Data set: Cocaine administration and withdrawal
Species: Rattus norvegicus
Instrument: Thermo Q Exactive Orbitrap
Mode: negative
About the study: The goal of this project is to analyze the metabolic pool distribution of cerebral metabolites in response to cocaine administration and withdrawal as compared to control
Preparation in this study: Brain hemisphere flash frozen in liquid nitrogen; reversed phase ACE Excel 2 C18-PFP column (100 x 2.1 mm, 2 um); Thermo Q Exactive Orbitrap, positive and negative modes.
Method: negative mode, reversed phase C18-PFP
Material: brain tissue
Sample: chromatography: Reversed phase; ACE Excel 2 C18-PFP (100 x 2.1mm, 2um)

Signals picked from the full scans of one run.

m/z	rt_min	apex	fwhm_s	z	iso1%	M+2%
547.4	5.17	5.0e3	3	-	-	-
742.7	5.17	1.3e4	3	-	-	-
926.8	5.17	1.2e4	4	-	-	-
727.2	5.17	1.2e4	3	-	-	-
762.7	5.17	8.9e3	4	-	-	-
767.5	5.17	6.4e3	2	-	-	-
378.3	5.17	6.2e3	6	-	-	-
944.6	5.17	6.1e3	4	-	-	-
952.9	5.18	1.5e4	3	-	-	-
705.2	5.18	1.4e4	3	1	52	-
740.8	5.18	1.3e4	3	1	59	-
811.0	5.18	1.1e4	3	1	35	-
427.4	5.18	9.9e3	3	-	-	-
742.2	5.18	9.7e3	5	-	-	-
726.8	5.18	8.2e3	4	-	-	-
820.2	5.18	6.4e3	5	-	-	-
169.0	5.18	6.4e3	3	-	-	-
712.5	5.18	6.0e3	4	-	-	-
748.5	5.18	5.9e3	3	-	-	-
874.4	5.18	5.4e3	7	-	-	-
513.3	5.18	5.4e3	3	-	-	-
263.2	5.18	2.7e4	2	-	-	-
951.0	5.18	2.1e4	1	-	-	-
417.2	5.18	1.6e4	3	-	-	-
429.2	5.18	1.1e4	3	-	-	-
880.4	5.18	1.1e4	3	-	-	-
384.3	5.18	9.6e3	2	-	-	-
264.4	5.18	9.3e3	2	-	-	-
481.4	5.18	7.1e3	9	-	-	-
425.1	5.18	7.0e3	4	-	-	-
991.1	5.18	6.0e3	2	-	-	-
432.5	5.18	5.8e3	7	-	-	-
810.4	5.18	5.4e3	4	-	-	-
291.3	5.19	2.0e4	2	-	-	-
370.3	5.19	1.6e4	3	-	-	-
751.6	5.19	1.2e4	4	-	-	-
894.1	5.19	1.1e4	3	-	-	-
428.2	5.19	8.7e3	3	-	-	-
932.9	5.19	8.6e3	7	-	-	-
931.0	5.19	7.5e3	7	-	-	-
434.4	5.19	7.4e3	5	-	-	-
771.1	5.19	6.3e3	4	1	61	-
829.2	5.19	5.4e3	3	-	-	-
747.4	5.19	5.1e3	6	-	-	-
388.1	5.20	1.1e4	3	-	-	-
337.3	5.20	1.0e4	3	-	-	-
646.7	5.20	8.2e3	3	-	-	-
902.4	5.20	8.0e3	4	-	-	-
967.7	5.20	7.6e3	3	-	-	-
855.5	5.20	7.2e3	5	-	-	-
487.4	5.20	7.0e3	3	-	-	-
289.3	5.20	6.7e3	6	-	-	-
733.0	5.20	6.1e3	3	-	-	-
268.3	5.20	5.9e3	2	-	-	-
833.3	5.20	5.6e3	3	-	-	-
603.5	5.20	5.5e3	4	-	-	-
800.2	5.20	5.1e3	4	-	-	-
287.2	5.21	2.3e4	2	-	-	-
541.3	5.21	2.1e4	2	-	-	-
387.2	5.21	1.7e4	2	-	-	-
687.5	5.21	1.6e4	3	-	-	-
267.2	5.21	1.6e4	3	-	-	-
562.7	5.21	1.1e4	1	-	-	-
927.8	5.21	9.7e3	4	-	-	-
565.2	5.21	9.1e3	3	-	-	-
383.3	5.21	7.5e3	7	-	-	-
195.2	5.21	7.4e3	3	-	-	-
770.5	5.21	6.1e3	5	-	-	-
414.2	5.21	5.3e3	4	-	-	-
897.4	5.21	5.2e3	2	-	-	-
243.3	5.21	2.9e4	2	-	-	-
357.1	5.21	2.6e4	2	-	-	-
461.3	5.21	1.8e4	2	-	-	-
806.9	5.21	1.6e4	7	-	-	-
932.0	5.21	1.1e4	3	-	-	-
340.4	5.21	9.4e3	9	-	-	-
219.2	5.21	8.4e3	2	-	-	-
459.4	5.21	6.8e3	2	-	-	-
609.4	5.21	6.6e3	3	-	-	-
349.3	5.21	6.4e3	4	-	-	-
942.6	5.21	5.8e3	3	-	-	-
837.7	5.21	5.8e3	3	-	-	-
786.4	5.21	5.0e3	5	-	-	-
403.2	5.22	2.4e4	2	1	33	-
371.1	5.22	1.8e4	2	-	-	-
358.1	5.22	1.2e4	3	-	-	-
348.5	5.22	9.9e3	2	-	-	-
113.0	5.22	9.8e3	14	-	-	-
830.5	5.22	8.5e3	2	-	-	-
718.6	5.22	8.0e3	3	-	-	-
973.1	5.22	5.7e3	5	-	-	-
663.3	5.23	2.3e4	2	1	68	-
307.3	5.23	2.1e4	2	-	-	-
355.3	5.23	1.6e4	2	-	-	-
450.9	5.23	1.6e4	2	-	-	-
821.2	5.23	1.3e4	8	-	-	-
158.1	5.23	1.3e4	2	-	-	-
794.2	5.23	1.1e4	4	1	47	-
816.2	5.23	8.7e3	5	-	-	-
382.0	5.23	7.3e3	3	-	-	-
366.2	5.23	7.1e3	4	-	-	-
907.8	5.23	6.8e3	2	-	-	-
389.2	5.23	6.6e3	3	-	-	-
338.1	5.23	6.5e3	5	-	-	-
862.3	5.23	6.3e3	8	-	-	-
969.8	5.23	5.2e3	6	-	-	-
390.3	5.23	5.2e3	4	-	-	-
502.3	5.23	2.3e4	2	-	-	-
500.5	5.23	2.2e4	2	-	-	-
928.5	5.23	1.6e4	2	1	91	-
910.8	5.23	1.6e4	4	1	69	-
848.6	5.23	1.5e4	2	-	-	-
516.4	5.23	1.4e4	2	-	-	-
731.7	5.23	1.4e4	2	-	-	-
627.3	5.23	1.4e4	2	-	-	-
526.4	5.23	1.3e4	3	1	27	-
584.1	5.23	1.2e4	2	1	57	-
322.4	5.23	1.1e4	3	-	-	-
745.4	5.23	1.1e4	5	-	-	-
764.6	5.23	9.2e3	1	-	-	-
164.0	5.23	9.2e3	2	-	-	-
835.4	5.23	8.5e3	4	-	-	-
709.5	5.23	8.1e3	3	-	-	-
715.6	5.23	7.4e3	4	-	-	-
456.3	5.23	6.6e3	5	-	-	-
159.0	5.23	6.6e3	3	-	-	-
776.5	5.23	6.0e3	2	-	-	-
608.3	5.23	6.0e3	6	-	-	-
151.0	5.23	5.6e3	5	-	-	-
408.2	5.23	5.2e3	5	-	-	-
951.2	5.24	3.6e4	7	-	-	-
501.3	5.24	3.3e4	2	-	-	-
415.2	5.24	2.4e4	2	-	-	-
457.4	5.24	2.2e4	2	-	-	-
951.8	5.24	2.1e4	4	-	-	-
888.7	5.24	1.3e4	3	-	-	-
581.0	5.24	1.3e4	3	-	-	-
489.4	5.24	1.2e4	4	-	-	-
453.3	5.24	1.2e4	4	-	-	-
999.1	5.24	1.1e4	3	-	-	-
966.2	5.24	1.1e4	2	1	32	-
328.5	5.24	1.1e4	4	-	-	-
862.9	5.24	1.1e4	4	-	-	-
365.2	5.24	9.2e3	3	-	-	-
497.3	5.24	9.0e3	3	-	-	-
831.3	5.24	8.7e3	5	-	-	-
736.1	5.24	8.5e3	3	-	-	-
321.3	5.25	2.9e4	2	-	-	-
891.9	5.25	2.3e4	8	-	-	-
343.3	5.25	1.8e4	2	-	-	-
902.0	5.25	1.7e4	2	1	64	-
473.3	5.25	1.6e4	3	-	-	-
855.1	5.25	1.4e4	2	-	-	-
431.2	5.25	1.4e4	4	-	-	-
856.4	5.25	1.3e4	4	-	-	-
465.3	5.25	1.3e4	4	-	-	-
560.4	5.25	1.3e4	3	1	30	-
956.8	5.25	1.1e4	2	-	-	-
913.6	5.25	1.1e4	4	-	-	-
725.2	5.25	1.0e4	2	-	-	-
364.2	5.25	1.0e4	1	-	-	-
259.0	5.25	1.0e4	3	-	-	-
487.1	5.25	1.0e4	5	-	-	-
999.7	5.25	9.8e3	2	-	-	-
974.3	5.25	9.5e3	2	-	-	-
713.1	5.25	9.2e3	2	1	61	-
630.3	5.25	9.0e3	2	-	-	-
683.3	5.25	7.9e3	1	-	-	-
485.0	5.25	5.8e3	7	-	-	-
653.2	5.25	5.7e3	3	-	-	-
634.1	5.25	5.6e3	4	-	-	-
865.4	5.25	5.5e3	2	-	-	-
419.2	5.25	5.5e3	6	-	-	-
439.3	5.25	3.0e4	3	1	34	-
317.2	5.25	2.1e4	2	-	-	-
246.1	5.25	1.7e4	4	-	-	-
890.3	5.25	1.6e4	6	-	-	-
409.3	5.25	1.6e4	4	-	-	-
517.4	5.25	1.5e4	3	-	-	-
341.2	5.25	1.4e4	2	-	-	-
819.5	5.25	1.3e4	4	1	77	-
989.4	5.25	1.2e4	5	-	-	-
811.5	5.25	1.1e4	4	-	-	-
723.4	5.25	1.0e4	4	-	-	-
656.0	5.25	9.4e3	2	-	-	-
395.2	5.25	8.3e3	7	-	-	-
582.4	5.25	7.7e3	3	-	-	-
629.2	5.25	6.6e3	2	-	-	-
863.3	5.25	5.6e3	3	-	-	-
802.2	5.25	5.6e3	2	1	76	-
793.2	5.26	2.3e4	4	-	-	-
906.2	5.26	1.6e4	2	-	-	-
567.3	5.26	1.5e4	2	-	-	-
472.3	5.26	1.1e4	2	-	-	-
605.3	5.26	8.8e3	4	-	-	-
741.7	5.26	7.2e3	5	-	-	-
913.0	5.26	6.1e3	3	-	-	-
406.3	5.26	5.1e3	6	-	-	-
359.2	5.27	3.1e4	2	-	-	-
382.9	5.27	2.5e4	3	-	-	-
